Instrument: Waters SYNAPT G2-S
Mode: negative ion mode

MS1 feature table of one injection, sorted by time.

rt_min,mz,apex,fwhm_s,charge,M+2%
7.77,351.054,2.3e3,8,-,-
7.77,367.158,5.6e2,8,1,-
7.77,287.223,3.6e2,6,-,-
7.79,351.181,3.4e3,5,1,4
7.79,453.211,3.0e3,3,-,-
7.79,275.095,1.1e3,14,1,-
7.79,342.228,3.5e2,11,-,-
7.80,763.431,5.7e2,3,-,-
7.80,376.998,3.2e2,8,-,-
7.80,542.031,2.4e2,18,-,-
7.82,543.333,9.6e2,3,-,-
7.82,499.219,5.9e2,12,-,-
7.84,293.139,1.7e3,11,1,-
7.84,312.224,3.9e2,10,-,-
7.86,377.195,4.4e2,18,-,-
7.86,299.058,4.3e2,11,-,-
7.86,515.076,4.0e2,9,-,-
7.86,375.181,2.9e2,4,-,-
7.86,414.160,2.8e2,7,-,-
7.86,296.616,2.4e2,20,-,-
7.86,372.187,2.3e2,15,-,-
7.87,313.238,3.6e3,5,-,-
7.87,262.013,2.6e2,29,-,-
7.87,795.412,2.5e2,9,-,-
7.90,283.061,3.1e3,7,1,-
7.90,379.012,1.6e3,8,-,-
7.90,268.037,9.1e2,7,-,-
7.90,403.047,3.0e2,6,-,-
7.92,265.145,2.3e3,7,1,-
7.92,311.223,2.2e3,5,-,-
7.92,445.223,8.4e2,5,-,-
7.94,374.232,2.9e2,4,-,-
7.94,398.125,2.2e2,9,-,-
7.95,351.181,1.8e3,5,-,-
7.95,335.224,2.8e2,4,-,-
7.95,200.986,2.6e2,18,-,-
7.95,602.194,2.4e2,25,-,-
7.97,335.186,2.2e3,5,1,-
7.97,514.078,4.2e2,5,-,-
7.97,296.097,2.5e2,11,-,-
7.97,364.998,2.3e2,33,-,-
7.99,351.018,7.4e2,6,-,-
7.99,379.175,4.1e2,13,-,-
8.00,259.063,3.0e2,9,-,-
8.02,377.197,8.1e2,13,1,-
8.02,895.398,7.3e2,13,1,16
8.02,313.238,6.4e2,5,-,-
8.02,303.125,5.3e2,12,-,-
8.02,305.143,3.3e2,17,-,-
8.02,361.078,2.9e2,10,-,-
8.02,236.096,2.5e2,11,-,-
8.04,547.020,4.1e2,12,-,-
8.06,445.223,2.3e3,5,-,-
8.06,305.140,4.6e2,13,-,-
8.08,791.392,6.7e2,6,-,-
8.08,200.498,2.5e2,26,-,-
8.10,293.212,3.7e3,5,1,-
8.10,809.400,3.4e2,23,-,-
8.12,541.030,9.4e2,63,-,-
8.12,275.059,4.8e2,7,-,-
8.12,499.180,3.1e2,6,-,-
8.12,527.041,2.6e2,12,-,-
8.14,478.295,5.0e2,5,-,-
8.14,279.123,3.1e2,23,-,-
8.14,187.098,2.3e2,9,-,-
8.14,563.012,2.2e2,26,-,-
8.15,315.253,3.0e3,3,-,-
8.15,474.087,3.5e2,17,-,-
8.15,309.207,3.0e2,8,-,-
8.15,373.164,2.8e2,20,-,-
8.15,347.185,2.4e2,22,-,-
8.17,638.331,1.3e3,4,-,-
8.17,237.112,1.1e3,13,1,-
8.17,377.160,4.9e2,13,1,-
8.19,271.064,8.9e2,4,-,-
8.19,365.201,5.4e2,5,-,-
8.19,443.204,3.5e2,6,-,-
8.20,209.085,1.5e3,11,1,-
8.20,232.978,3.7e2,9,-,-
8.20,704.282,2.2e2,13,-,-
8.22,351.181,1.6e3,9,1,-
8.22,953.438,6.6e2,57,-,-
8.22,271.228,6.1e2,5,-,-
8.22,792.387,3.9e2,14,-,-
8.22,394.170,3.4e2,7,-,-
8.22,339.201,2.2e2,24,-,-
8.24,702.280,1.2e3,13,-,-
8.24,499.719,3.4e2,12,-,-
8.24,117.928,2.6e2,19,-,-
8.27,393.193,6.0e2,7,-,-
8.27,381.192,3.6e2,9,-,-
8.27,724.262,2.4e2,13,-,-
8.28,333.171,1.2e3,16,1,-
8.28,390.140,8.0e2,11,1,14
8.28,225.076,3.1e2,6,-,-
8.30,459.238,6.6e2,6,-,-
8.30,542.032,3.1e2,30,1,-
8.30,200.987,2.5e2,25,-,-
8.32,279.233,1.4e3,4,-,-
8.32,307.155,1.2e3,7,-,-
